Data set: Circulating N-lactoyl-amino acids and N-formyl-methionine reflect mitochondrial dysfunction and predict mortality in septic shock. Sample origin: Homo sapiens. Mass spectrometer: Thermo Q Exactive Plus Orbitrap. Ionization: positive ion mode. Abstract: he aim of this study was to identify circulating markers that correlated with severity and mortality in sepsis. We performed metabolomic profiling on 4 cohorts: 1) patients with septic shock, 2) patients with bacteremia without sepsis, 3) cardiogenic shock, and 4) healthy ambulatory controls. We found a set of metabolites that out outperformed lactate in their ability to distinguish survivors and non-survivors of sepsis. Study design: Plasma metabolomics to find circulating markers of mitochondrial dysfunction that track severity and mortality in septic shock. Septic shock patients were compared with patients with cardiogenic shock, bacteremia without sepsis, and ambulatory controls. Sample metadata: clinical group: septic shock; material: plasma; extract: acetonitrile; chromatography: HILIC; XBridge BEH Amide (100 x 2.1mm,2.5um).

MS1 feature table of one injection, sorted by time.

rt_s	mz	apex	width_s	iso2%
95	772.619	6.1e5	9	-
95	718.574	5.4e5	6	-
95	87.734	3.1e5	8	-
95	81.504	2.5e5	6	-
95	431.315	2.5e5	7	-
95	90.400	1.9e5	9	-
95	82.726	1.7e5	6	-
95	130.065	1.6e5	12	-
96	718.537	8.8e5	6	-
96	424.142	7.1e5	6	-
96	87.397	6.0e5	7	-
96	798.564	5.5e5	5	-
96	720.588	5.1e5	6	-
96	184.068	3.9e5	12	-
96	86.096	3.2e5	5	-
96	143.107	2.9e5	3	-
96	190.143	2.5e5	7	-
96	800.577	2.4e5	5	-
96	90.091	2.3e5	30	-
96	196.647	1.7e5	8	-
96	140.011	1.5e5	12	-
96	802.593	1.2e5	6	-
97	410.127	1.1e6	6	-
97	813.680	1.0e6	11	16
97	757.620	8.7e5	5	-
97	809.650	8.6e5	5	-
97	581.292	8.5e5	5	-
97	786.659	8.4e5	6	-
97	425.345	5.4e5	4	-
97	401.345	4.2e5	4	-
97	78.285	4.1e5	5	-
97	398.326	3.9e5	5	-
97	647.512	3.8e5	4	-
97	783.635	3.8e5	7	-
97	151.075	3.6e5	5	-
97	627.534	3.4e5	5	-
97	717.589	3.4e5	5	-
97	428.374	3.3e5	4	-
97	807.636	2.8e5	5	-
97	585.375	2.8e5	5	-
97	230.248	2.7e5	4	-
97	78.061	2.6e5	5	-
97	149.023	2.6e5	111	-
97	75.059	2.1e5	4	-
97	207.121	1.9e5	5	-
97	906.601	1.4e5	6	-
98	464.282	5.2e5	9	-
98	372.310	5.0e5	4	-
98	500.304	4.4e5	6	-
98	216.159	3.7e5	12	-
98	199.108	3.5e5	9	-
98	612.410	2.3e5	7	-
98	284.116	2.2e5	7	-
98	157.083	1.9e5	6	-
98	840.623	1.2e5	8	-
98	85.028	1.2e5	6	-
99	370.295	8.7e5	5	-
99	816.620	6.2e5	12	-
99	818.637	4.0e5	11	-
99	358.295	2.1e5	5	-
99	482.294	1.5e5	6	-
99	152.128	1.4e5	9	-
99	192.101	1.4e5	8	-
99	310.110	9.7e4	8	-
101	299.139	1.2e6	6	-
101	583.255	1.2e6	7	-
101	546.356	9.2e5	6	-
101	568.339	8.6e5	6	-
101	602.299	2.8e5	4	-
101	285.123	2.7e5	37	-
101	444.238	2.6e5	4	-
101	844.653	2.4e5	15	-
101	204.087	1.6e5	5	-
101	283.108	1.6e5	19	-
102	510.356	4.5e5	4	-
102	875.364	2.9e5	5	-
102	366.264	2.7e5	5	-
102	356.279	2.1e5	5	-
102	846.667	1.0e5	14	-
102	314.147	6.2e4	31	-
103	526.293	1.1e6	5	-
103	482.324	1.0e6	6	-
103	502.293	1.0e6	6	-
103	518.170	8.5e5	5	-
103	576.223	7.8e5	5	-
103	563.228	5.8e5	7	-
103	518.323	4.7e5	6	-
103	302.215	3.4e5	4	-
103	743.291	2.5e5	5	-
103	498.288	2.4e5	5	-
103	104.107	8.9e4	10	-
103	243.134	6.0e4	45	-
104	480.309	8.5e5	6	-
104	494.324	5.9e5	6	-
104	529.400	3.1e5	7	-
104	482.360	2.0e5	6	-
104	265.204	2.0e5	6	-
104	356.185	9.1e4	7	-
105	330.264	2.2e5	7	-
105	391.284	2.0e5	115	-
